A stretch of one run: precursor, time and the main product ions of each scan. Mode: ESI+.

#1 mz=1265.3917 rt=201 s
644.011/14.8% 959.089/2.6% 1139.408/3.8% 1141.420/6.1% 1147.451/2.7% 1151.455/2.6% 1167.456/4.3% 1168.442/3.0% 1170.453/4.0% 1263.391/66.4%
1265.392/100.0%

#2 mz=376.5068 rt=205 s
107.058/90.5% 120.950/52.4% 130.976/100.0% 185.114/57.9% 206.912/56.4% 224.927/75.4% 251.160/58.8% 256.891/57.2% 267.927/60.3% 292.976/65.1%
359.213/81.7% 374.194/94.5%

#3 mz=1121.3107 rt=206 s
120.055/10.2% 187.104/18.5% 215.100/52.1% 216.105/10.2% 243.098/90.6% 244.102/13.1% 268.115/39.9% 298.143/11.8% 305.899/9.6% 307.899/18.0%
309.897/9.1% 326.139/16.3% 391.192/19.2% 409.200/65.1% 410.203/16.4% 576.011/55.0% 577.013/11.7% 578.009/100.0% 579.011/26.1% 580.008/52.7%
581.012/12.1% 661.048/12.6% 962.220/8.0% 1101.307/12.9% 1102.309/7.2% 1103.297/25.6% 1104.300/11.9% 1105.298/15.6%

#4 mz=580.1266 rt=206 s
258.088/10.7% 267.093/8.7% 280.101/12.5% 289.107/13.4% 305.903/23.2% 307.898/41.3% 309.898/20.5% 318.118/8.8% 331.132/9.4% 332.119/12.5%
340.131/8.8% 354.129/22.0% 363.137/32.8% 389.652/7.7% 421.134/8.6% 463.944/15.2% 465.943/17.0% 467.940/15.4% 477.176/9.1% 515.188/11.5%
520.583/9.4% 521.584/16.3% 558.116/8.6% 570.121/9.8% 571.119/16.5% 571.626/8.9% 572.120/11.9% 580.126/100.0%

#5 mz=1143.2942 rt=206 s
408.209/1.4% 431.172/1.7% 436.245/1.6% 572.112/1.3% 580.129/4.6% 580.631/3.4% 581.126/4.7% 1097.273/2.0% 1099.265/1.8% 1100.286/2.2%
1123.266/1.5% 1124.321/1.5% 1125.282/3.4% 1127.280/1.9% 1141.298/57.9% 1143.292/100.0%

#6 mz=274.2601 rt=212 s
70.034/3.7% 84.930/9.1% 85.072/2.9% 88.045/7.1% 98.947/2.3% 102.064/7.2% 106.059/11.9% 145.079/3.2% 152.924/2.4% 186.998/2.3%
188.949/2.5% 194.930/2.7% 210.932/2.6% 230.234/2.9% 256.249/27.6% 257.252/3.0% 274.260/100.0%

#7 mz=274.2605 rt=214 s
70.032/2.9% 84.930/2.5% 88.046/9.9% 102.064/6.4% 106.058/8.8% 117.044/2.2% 130.975/2.1% 145.082/1.7% 152.926/2.7% 156.867/1.8%
158.906/2.5% 188.949/2.1% 192.922/1.8% 213.883/1.6% 228.943/1.6% 230.231/2.0% 256.248/19.0% 257.256/4.1% 274.261/100.0%

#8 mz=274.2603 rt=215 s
70.033/2.6% 81.038/3.4% 84.929/2.3% 88.048/6.3% 102.061/5.1% 102.941/1.7% 105.042/1.9% 106.060/8.6% 131.060/2.4% 137.037/3.8%
145.073/1.7% 154.964/2.1% 157.077/1.6% 158.906/2.9% 174.884/1.7% 212.220/3.7% 230.230/2.9% 230.939/2.0% 231.232/1.9% 256.249/23.0%
257.251/3.3% 274.260/100.0%

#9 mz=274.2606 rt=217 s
84.929/2.9% 88.046/13.3% 99.957/2.5% 102.064/2.3% 102.941/2.3% 106.059/9.0% 117.044/2.2% 137.037/5.7% 140.890/3.5% 144.069/2.1%
174.877/2.3% 192.896/2.2% 212.929/2.4% 230.941/3.0% 256.247/17.6% 258.252/2.2% 274.261/100.0%

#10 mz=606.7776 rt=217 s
140.085/13.9% 150.067/72.8% 215.100/18.1% 251.122/10.2% 293.113/18.3% 308.117/54.3% 367.140/20.4% 376.145/9.9% 446.198/13.0% 455.680/34.0%
456.183/21.3% 456.689/10.7% 464.700/13.0% 465.187/11.6% 492.205/11.2% 505.214/59.6% 505.720/53.2% 506.221/18.8% 506.729/10.8% 514.223/71.1%
514.730/58.1% 515.224/19.8% 541.211/18.6% 548.231/20.6% 557.743/11.7% 597.767/14.4% 598.276/27.2% 606.775/100.0%

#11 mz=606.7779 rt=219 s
140.083/18.7% 150.069/100.0% 293.108/11.0% 308.116/42.9% 367.138/17.9% 376.148/9.8% 455.682/54.8% 456.188/18.5% 459.693/14.2% 464.692/18.7%
465.188/11.4% 468.701/9.8% 503.187/12.0% 505.218/87.0% 505.722/41.3% 506.221/15.8% 514.224/81.2% 514.727/59.8% 515.225/29.9% 541.206/23.0%
542.218/12.6% 548.236/24.7% 548.740/11.8% 597.773/32.5% 598.272/25.0% 598.772/11.6% 600.783/12.5% 606.778/64.5%

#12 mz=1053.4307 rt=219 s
142.098/12.7% 167.059/31.5% 170.097/40.7% 215.098/13.4% 227.986/11.7% 243.097/40.1% 268.116/100.0% 271.151/37.5% 298.143/19.9% 308.150/59.1%
309.153/13.5% 326.157/70.4% 336.182/23.0% 354.191/11.0% 386.030/12.7% 419.223/22.8% 437.233/87.9% 438.238/31.6% 439.249/38.2% 440.252/13.4%
498.098/42.6% 500.094/34.5% 581.136/15.1% 583.138/22.0% 679.345/13.4% 936.343/12.8% 937.348/9.9% 938.351/9.8%

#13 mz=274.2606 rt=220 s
71.048/1.8% 84.931/3.2% 88.047/6.4% 102.063/7.0% 105.044/3.7% 106.057/7.2% 117.044/2.2% 119.058/4.6% 145.077/5.3% 170.937/3.3%
183.094/2.0% 188.951/2.6% 206.958/2.4% 217.018/2.0% 230.228/3.7% 231.235/2.2% 256.248/15.9% 257.175/2.0% 274.261/100.0%

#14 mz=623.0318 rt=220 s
125.966/4.2% 269.925/3.8% 287.935/3.7% 289.931/5.5% 331.943/10.3% 333.939/4.4% 351.951/7.3% 393.963/20.2% 413.970/9.5% 415.966/10.1%
455.985/17.8% 457.981/5.4% 475.989/20.0% 477.985/32.7% 540.003/80.7% 541.006/8.3% 558.015/27.2% 623.032/100.0%

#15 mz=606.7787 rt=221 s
70.033/7.8% 140.082/13.1% 150.069/100.0% 151.071/12.0% 293.107/11.7% 308.116/59.6% 309.121/17.8% 367.136/10.6% 376.143/9.9% 455.682/36.3%
456.182/22.6% 456.683/12.3% 459.695/8.9% 464.687/13.8% 505.216/82.1% 505.720/64.1% 506.219/16.7% 514.223/97.0% 514.725/49.9% 515.224/23.3%
541.208/28.9% 548.237/16.8% 548.737/12.3% 597.771/33.4% 598.271/28.2% 598.776/14.8% 600.784/9.3% 606.780/56.7%

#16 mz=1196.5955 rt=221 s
168.084/1.2% 251.122/1.1% 334.162/1.2% 352.173/1.4% 436.236/1.7% 576.311/0.8% 602.326/1.1% 607.286/0.9% 642.311/1.3% 983.459/0.9%
993.484/2.4% 994.469/1.9% 1011.487/8.4% 1012.497/3.7% 1013.517/1.2% 1041.529/0.8% 1079.525/1.9% 1080.516/1.6% 1108.645/0.8% 1148.192/0.7%
1168.513/0.9% 1168.577/0.9% 1178.582/16.7% 1179.586/10.0% 1180.591/4.3% 1181.592/1.4% 1194.583/1.5% 1196.596/100.0%

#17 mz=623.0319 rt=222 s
287.936/3.9% 289.932/4.9% 331.942/8.8% 351.951/7.6% 353.946/3.9% 393.963/17.1% 413.970/10.4% 415.966/10.2% 455.982/16.9% 457.978/5.3%
475.991/17.1% 477.985/29.1% 478.986/3.7% 540.004/81.5% 541.008/10.1% 558.016/26.2% 623.032/100.0%

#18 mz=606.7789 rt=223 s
140.084/13.2% 150.068/100.0% 151.073/12.0% 293.112/14.9% 308.116/54.3% 353.142/9.4% 367.141/27.8% 447.169/11.1% 455.682/37.4% 456.181/22.7%
464.688/18.4% 465.187/10.3% 468.701/11.4% 505.217/88.4% 505.717/62.9% 506.217/13.8% 514.223/98.6% 514.724/75.3% 515.224/25.4% 541.211/22.9%
548.235/23.4% 548.740/12.3% 597.770/33.9% 598.274/32.5% 598.777/11.1% 600.783/12.0% 601.279/10.9% 606.777/67.5%

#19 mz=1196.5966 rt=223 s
168.080/1.7% 208.079/1.2% 226.932/1.5% 243.095/1.5% 251.127/1.2% 339.190/1.4% 349.181/1.2% 352.178/2.6% 408.234/1.2% 427.200/1.2%
436.244/3.7% 437.238/1.4% 538.296/1.5% 606.779/2.1% 661.323/1.5% 993.470/4.8% 994.477/1.7% 1011.485/7.9% 1012.497/5.0% 1013.498/3.2%
1079.512/1.6% 1168.517/1.3% 1178.586/16.4% 1179.580/11.5% 1180.579/3.3% 1181.597/1.3% 1194.595/3.3% 1196.599/100.0%

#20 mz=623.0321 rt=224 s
269.923/3.4% 289.930/4.7% 290.914/4.0% 291.926/4.0% 329.947/3.4% 331.944/9.6% 333.939/4.1% 351.951/7.4% 393.963/19.3% 395.959/3.7%
413.970/9.9% 415.966/10.8% 455.982/18.3% 457.982/5.1% 475.990/17.4% 477.985/28.5% 478.985/4.0% 540.005/80.5% 541.006/8.6% 558.015/25.6%
623.032/100.0%

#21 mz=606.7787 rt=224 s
140.084/9.3% 150.068/100.0% 151.073/9.5% 168.080/12.5% 215.100/11.4% 293.109/10.4% 308.113/47.3% 309.118/13.0% 367.135/10.7% 376.142/12.5%
455.680/14.5% 456.186/19.8% 456.684/9.8% 459.692/12.7% 464.684/17.7% 468.715/9.2% 505.217/64.6% 505.720/47.5% 506.728/9.1% 514.222/65.3%
514.724/44.7% 515.221/10.1% 541.213/17.4% 548.236/13.9% 597.774/33.1% 598.276/11.3% 599.284/10.2% 606.777/32.0%

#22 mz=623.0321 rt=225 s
269.923/3.9% 289.933/5.0% 331.943/7.8% 333.939/3.5% 351.951/5.5% 393.963/15.8% 413.970/9.8% 415.966/10.2% 455.983/17.1% 457.979/4.4%
475.989/16.3% 477.985/29.9% 478.983/3.5% 540.004/75.5% 541.007/8.0% 558.014/24.7% 623.032/100.0%

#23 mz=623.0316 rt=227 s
287.935/3.5% 289.930/6.1% 331.944/11.7% 333.939/4.4% 351.951/8.2% 353.947/5.7% 393.963/19.8% 413.971/12.2% 415.965/12.5% 455.982/15.6%
457.979/5.1% 475.989/20.4% 477.985/32.4% 478.985/3.9% 540.003/88.3% 541.006/9.0% 558.013/27.6% 623.032/100.0%

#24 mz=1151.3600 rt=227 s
142.063/7.2% 168.082/11.3% 215.100/21.9% 243.096/44.4% 244.099/8.8% 305.901/8.3% 307.896/11.1% 308.149/94.7% 309.153/13.4% 326.160/100.0%
327.162/14.9% 436.234/15.2% 439.248/85.0% 440.255/19.5% 576.010/37.2% 577.012/10.6% 578.008/48.6% 579.011/16.0% 580.006/17.5% 889.224/8.1%
891.212/10.7% 990.276/9.2% 992.266/19.0% 993.264/9.6% 994.268/9.2% 1133.342/10.5% 1134.347/10.7% 1135.349/8.7%

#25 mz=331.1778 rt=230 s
93.042/12.5% 98.959/8.2% 105.043/6.7% 117.044/17.0% 119.058/6.5% 128.036/6.5% 144.034/4.9% 147.056/7.3% 147.099/5.7% 156.075/6.0%
158.910/5.8% 171.056/6.8% 172.984/5.5% 181.083/5.2% 185.114/5.4% 187.093/8.9% 202.875/5.1% 219.118/5.0% 248.885/5.2% 249.085/5.2%
331.178/100.0%

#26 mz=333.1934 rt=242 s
79.022/3.7% 84.929/2.1% 91.027/3.1% 93.041/2.7% 103.027/2.9% 105.042/16.0% 107.058/5.0% 111.017/2.4% 117.044/3.4% 119.059/5.2%
121.076/4.0% 129.044/3.0% 133.039/3.7% 135.056/2.9% 145.041/2.5% 147.105/3.0% 167.064/2.1% 171.098/2.1% 177.071/4.3% 177.106/3.1%
181.079/2.1% 203.089/2.1% 211.131/2.4% 249.067/2.1% 251.111/4.1% 273.104/2.4% 331.204/3.0% 333.194/100.0%

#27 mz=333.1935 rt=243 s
79.024/6.4% 86.070/8.2% 91.030/8.6% 95.058/10.5% 97.036/9.6% 119.058/20.9% 121.040/7.5% 125.070/6.7% 129.044/9.5% 130.974/7.0%
131.059/12.1% 143.062/9.0% 145.078/10.1% 147.093/9.3% 157.078/9.6% 159.062/7.3% 167.065/15.5% 169.081/8.4% 171.095/7.4% 183.097/7.5%
185.114/7.5% 214.901/8.4% 218.093/7.6% 221.055/7.0% 289.993/8.5% 331.116/7.1% 331.174/28.8% 333.193/100.0%

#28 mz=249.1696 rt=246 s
79.023/32.1% 81.040/24.5% 91.024/74.4% 93.041/61.1% 95.021/10.2% 95.055/15.0% 105.042/100.0% 107.059/34.7% 117.043/28.9% 119.059/89.7%
121.075/25.6% 129.045/19.5% 131.061/35.5% 133.077/80.0% 135.092/11.3% 143.062/23.7% 145.077/15.9% 147.094/64.4% 148.098/12.3% 149.110/15.4%
161.073/19.0% 161.110/13.9% 171.095/15.0% 175.091/18.6% 189.107/10.2% 189.143/21.8% 193.102/15.9% 249.168/9.7%

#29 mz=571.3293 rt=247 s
251.080/2.1% 252.153/2.5% 281.054/2.2% 285.106/2.3% 287.119/55.8% 288.122/13.0% 289.166/2.5% 299.063/2.3% 303.115/13.1% 305.131/100.0%
306.136/14.6% 307.143/4.9% 309.133/6.6% 311.149/3.3% 321.126/26.3% 322.130/3.2% 323.142/70.5% 324.144/10.7% 336.152/2.6% 339.139/18.7%
340.146/2.4% 341.151/2.2% 535.582/2.1%

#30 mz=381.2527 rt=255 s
171.042/55.5% 172.045/4.5% 173.056/13.9% 174.068/1.8% 206.913/2.0% 224.923/2.0% 250.917/1.7% 339.182/3.0% 379.181/3.2% 381.254/100.0%

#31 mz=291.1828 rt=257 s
81.039/10.3% 91.024/13.6% 93.041/10.8% 95.021/10.8% 95.057/7.1% 97.074/9.1% 105.045/12.9% 117.043/6.9% 117.973/5.9% 119.061/6.0%
133.077/6.8% 143.062/12.9% 145.081/10.2% 147.056/15.1% 158.908/8.3% 162.084/6.9% 171.095/7.5% 185.030/6.2% 185.114/7.0% 189.108/6.9%
223.110/10.6% 242.112/6.0% 249.136/8.5% 255.157/6.6% 261.130/6.1% 273.170/7.0% 289.130/6.7% 291.183/100.0%

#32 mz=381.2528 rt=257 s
127.013/1.2% 130.986/1.1% 171.042/26.4% 172.045/3.3% 173.057/9.1% 237.129/1.3% 305.101/1.1% 307.147/1.1% 313.159/2.5% 339.183/2.6%
347.134/1.1% 379.176/1.5% 381.253/100.0%

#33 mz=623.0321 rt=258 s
125.966/4.5% 289.929/6.6% 331.944/8.4% 351.951/6.8% 393.964/20.2% 413.970/11.2% 415.967/9.2% 455.983/15.8% 457.981/3.9% 475.989/20.0%
477.985/32.1% 478.980/4.2% 540.004/86.5% 541.007/9.2% 558.014/28.7% 623.032/100.0%

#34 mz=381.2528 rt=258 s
165.005/1.2% 171.043/38.8% 172.047/2.7% 173.057/12.0% 180.964/1.2% 221.078/1.2% 224.926/1.6% 237.033/1.3% 272.103/1.2% 277.029/1.2%
289.135/1.4% 297.086/1.4% 307.147/1.6% 313.157/1.9% 315.129/1.2% 325.160/2.1% 339.178/1.8% 357.195/1.6% 379.180/2.9% 381.254/100.0%

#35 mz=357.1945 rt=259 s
100.082/3.9% 128.928/4.8% 229.107/4.0% 247.919/4.1% 251.081/4.1% 257.094/4.9% 271.100/6.1% 275.103/5.1% 355.176/9.9% 357.194/100.0%

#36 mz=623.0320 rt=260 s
289.933/4.2% 331.944/7.7% 351.950/8.5% 393.963/16.2% 413.969/10.3% 415.965/9.8% 455.982/13.9% 457.978/3.6% 475.988/17.9% 477.985/27.6%
540.004/77.3% 541.006/9.5% 558.015/26.7% 623.032/100.0%

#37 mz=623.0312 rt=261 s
269.924/5.5% 287.934/4.1% 289.931/5.1% 331.944/10.3% 333.939/4.3% 351.950/7.6% 353.946/3.9% 373.955/4.9% 393.963/21.1% 413.969/13.5%
415.965/14.5% 455.982/18.6% 457.979/5.9% 475.989/19.2% 477.985/37.9% 540.004/99.0% 541.005/11.1% 558.015/27.6% 623.031/100.0%

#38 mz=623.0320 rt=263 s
289.930/5.7% 291.926/3.7% 311.937/3.9% 331.943/9.2% 351.950/7.3% 353.948/3.8% 393.963/16.9% 395.958/3.8% 413.971/9.6% 415.966/11.1%
455.983/16.2% 457.978/6.4% 475.988/16.7% 477.985/30.7% 478.987/3.8% 540.004/86.5% 541.006/10.0% 558.016/28.1% 623.032/100.0%

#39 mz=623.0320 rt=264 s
289.932/5.0% 290.915/5.0% 291.926/4.2% 331.944/9.3% 351.952/6.5% 352.935/3.8% 353.946/4.7% 373.955/3.8% 393.963/20.4% 395.959/4.8%
413.971/10.6% 415.967/11.2% 455.983/15.3% 457.979/4.3% 475.989/22.1% 477.985/33.7% 478.982/3.8% 540.004/90.1% 541.007/10.3% 558.014/27.1%
623.031/100.0%

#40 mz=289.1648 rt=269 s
48.025/35.3% 79.023/29.5% 91.023/86.2% 95.058/41.5% 105.042/90.6% 109.073/31.2% 111.054/29.9% 115.931/33.5% 116.959/33.5% 119.059/57.1%
128.037/33.0% 129.047/37.1% 131.062/40.2% 133.040/69.2% 135.055/30.3% 145.077/84.4% 147.055/100.0% 155.058/36.2% 157.083/31.7% 161.074/41.5%
162.080/51.3% 163.090/71.4% 188.899/29.5% 223.118/60.7% 255.017/29.9% 263.147/29.5%

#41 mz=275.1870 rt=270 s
79.024/5.4% 81.039/16.3% 84.927/2.9% 91.026/9.4% 93.041/4.9% 105.042/16.8% 107.060/3.3% 109.038/9.9% 117.043/6.3% 119.058/14.5%
121.075/4.7% 125.034/6.2% 131.061/10.9% 133.076/12.8% 135.055/3.4% 137.036/100.0% 138.039/4.5% 143.066/4.1% 146.079/3.2% 147.057/2.9%
147.093/8.6% 149.071/3.5% 151.052/4.8% 157.079/5.0% 159.094/4.7% 161.074/6.8% 161.110/4.1% 175.094/4.3%

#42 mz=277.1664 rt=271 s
62.978/4.0% 79.023/9.4% 81.039/15.1% 91.026/6.5% 93.040/10.4% 105.045/4.7% 107.060/5.6% 109.038/12.3% 119.058/5.7% 121.075/13.5%
123.018/4.5% 125.034/8.3% 131.057/4.4% 133.076/5.2% 135.092/6.4% 137.036/100.0% 139.047/4.0% 149.070/8.5% 149.110/3.8% 151.052/4.0%
159.095/6.7% 161.074/6.9% 161.109/4.9% 171.094/3.7% 175.089/4.2% 176.905/3.6% 212.930/6.3% 219.125/3.6%

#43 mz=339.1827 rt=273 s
72.058/2.1% 162.953/2.3% 165.068/7.3% 166.076/10.4% 167.080/3.1% 179.085/3.0% 211.084/3.3% 229.092/8.6% 236.913/2.4% 247.104/11.4%
250.922/2.4% 265.116/7.9% 291.230/3.4% 319.216/11.9% 320.217/8.0% 329.205/2.0% 337.065/2.8% 337.227/100.0%

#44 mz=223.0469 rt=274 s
73.015/7.0% 84.928/3.5% 91.025/4.2% 101.921/2.7% 132.940/3.8% 132.989/5.9% 151.001/7.1% 152.976/2.8% 162.950/4.6% 169.015/4.2%
171.012/3.2% 179.946/3.1% 180.922/2.8% 190.982/79.5% 191.984/12.5% 192.980/8.1% 194.976/6.3% 196.958/3.7% 207.015/92.8% 208.013/16.8%
208.993/100.0% 209.994/17.2% 210.985/7.2% 214.968/3.7%

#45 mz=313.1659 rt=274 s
207.014/24.0% 208.014/3.8% 208.994/3.4% 223.046/25.5% 225.027/100.0% 226.027/14.8% 227.006/5.7% 248.973/4.1% 265.006/3.9% 266.983/2.8%
267.991/2.1% 281.038/5.5% 283.019/13.9% 293.201/4.6% 299.048/7.9% 300.050/4.1%

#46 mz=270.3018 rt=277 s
84.930/2.1% 100.058/0.9% 102.098/3.8% 107.057/1.0% 114.100/1.5% 130.976/1.3% 137.074/1.0% 160.904/1.8% 184.187/5.7% 186.202/36.5%
187.206/4.4% 206.168/0.9% 226.240/1.7% 227.238/1.0% 268.259/4.9% 270.302/100.0%

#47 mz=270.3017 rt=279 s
84.930/1.0% 97.965/0.9% 102.100/3.2% 103.100/1.4% 130.976/1.0% 169.000/0.7% 184.186/3.0% 186.202/30.2% 187.207/4.0% 268.258/1.2%
270.302/100.0%

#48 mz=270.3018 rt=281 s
84.930/1.1% 100.081/0.8% 102.100/3.9% 132.905/1.1% 158.902/0.7% 160.900/0.8% 167.000/0.7% 184.185/3.2% 185.187/1.1% 186.202/32.7%
187.207/3.2% 206.912/1.2% 270.302/100.0%

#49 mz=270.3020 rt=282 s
84.931/2.5% 100.083/1.3% 102.101/6.5% 103.104/1.5% 130.976/1.8% 132.905/1.2% 147.055/1.6% 160.902/2.8% 170.933/1.7% 174.884/1.8%
184.186/3.5% 185.192/1.6% 186.202/28.5% 187.206/5.6% 196.923/1.4% 200.079/1.3% 204.937/1.2% 242.926/1.2% 270.303/100.0%

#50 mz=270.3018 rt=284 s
84.930/3.9% 147.095/3.6% 154.958/3.0% 167.003/2.4% 178.915/3.1% 186.202/28.8% 187.204/4.0% 226.239/2.8% 270.301/100.0%

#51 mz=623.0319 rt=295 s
125.966/3.6% 269.922/4.1% 274.919/3.4% 289.930/5.7% 290.916/3.6% 329.949/3.4% 331.944/11.4% 351.952/7.2% 353.947/3.3% 373.958/3.5%
393.963/19.7% 413.970/11.1% 415.966/10.9% 455.982/15.6% 457.978/5.6% 475.989/17.6% 477.985/30.2% 478.982/3.3% 540.004/86.1% 541.008/9.3%
558.014/25.0% 623.032/100.0%

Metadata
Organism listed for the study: Rivulariaceae
Mass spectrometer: maXis
Preparation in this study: Cyanobacteria extracts and SPE fractions; UltiMate 3000 UPLC, Kinetex 1.7 um C18 column (50x2.1 mm), maXis Impact HD Q-TOF, ESI.
Run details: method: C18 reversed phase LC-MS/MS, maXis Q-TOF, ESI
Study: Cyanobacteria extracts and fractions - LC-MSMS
